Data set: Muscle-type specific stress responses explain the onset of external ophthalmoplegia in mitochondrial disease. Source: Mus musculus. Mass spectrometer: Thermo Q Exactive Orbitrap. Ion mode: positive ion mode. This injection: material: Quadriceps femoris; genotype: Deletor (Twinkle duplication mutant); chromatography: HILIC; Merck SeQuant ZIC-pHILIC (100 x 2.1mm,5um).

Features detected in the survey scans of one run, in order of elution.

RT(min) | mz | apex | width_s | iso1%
1.84 | 399.251 | 5.1e5 | 13 | -
1.84 | 468.441 | 4.3e5 | 12 | -
1.84 | 526.431 | 2.9e5 | 8 | -
1.84 | 360.311 | 2.6e5 | 12 | -
1.84 | 388.342 | 2.2e5 | 11 | -
1.84 | 323.163 | 2.1e5 | 5 | -
1.84 | 383.316 | 2.1e5 | 9 | -
1.84 | 416.267 | 1.9e5 | 12 | -
1.84 | 510.318 | 1.8e5 | 11 | -
1.84 | 181.159 | 1.8e5 | 5 | -
1.86 | 376.342 | 2.1e6 | 17 | 22
1.86 | 599.391 | 2.0e6 | 13 | 41
1.86 | 343.222 | 2.0e6 | 13 | 23
1.86 | 345.237 | 1.7e6 | 15 | 24
1.86 | 253.253 | 1.6e6 | 12 | -
1.86 | 355.368 | 1.5e6 | 16 | 20
1.86 | 344.316 | 1.5e6 | 15 | 27
1.86 | 327.290 | 1.4e6 | 14 | 23
1.86 | 359.316 | 1.3e6 | 19 | -
1.86 | 360.323 | 1.1e6 | 14 | 28
1.86 | 341.305 | 7.6e5 | 19 | -
1.86 | 341.269 | 7.6e5 | 13 | -
1.86 | 455.334 | 7.4e5 | 13 | -
1.86 | 585.375 | 7.0e5 | 17 | 45
1.86 | 450.379 | 6.4e5 | 14 | 37
1.86 | 342.238 | 6.4e5 | 12 | -
1.86 | 337.274 | 5.6e5 | 15 | -
1.86 | 349.271 | 5.5e5 | 14 | -
1.86 | 343.285 | 5.0e5 | 14 | -
1.86 | 446.348 | 4.1e5 | 10 | -
1.86 | 366.373 | 4.0e5 | 12 | -
1.86 | 335.256 | 4.0e5 | 13 | -
1.86 | 438.379 | 4.0e5 | 16 | -
1.86 | 336.224 | 3.9e5 | 9 | -
1.86 | 357.300 | 3.7e5 | 13 | -
1.86 | 482.405 | 3.6e5 | 13 | -
1.86 | 339.290 | 3.5e5 | 13 | -
1.86 | 349.235 | 3.5e5 | 10 | -
1.86 | 371.316 | 3.3e5 | 14 | -
1.86 | 369.300 | 3.3e5 | 10 | -
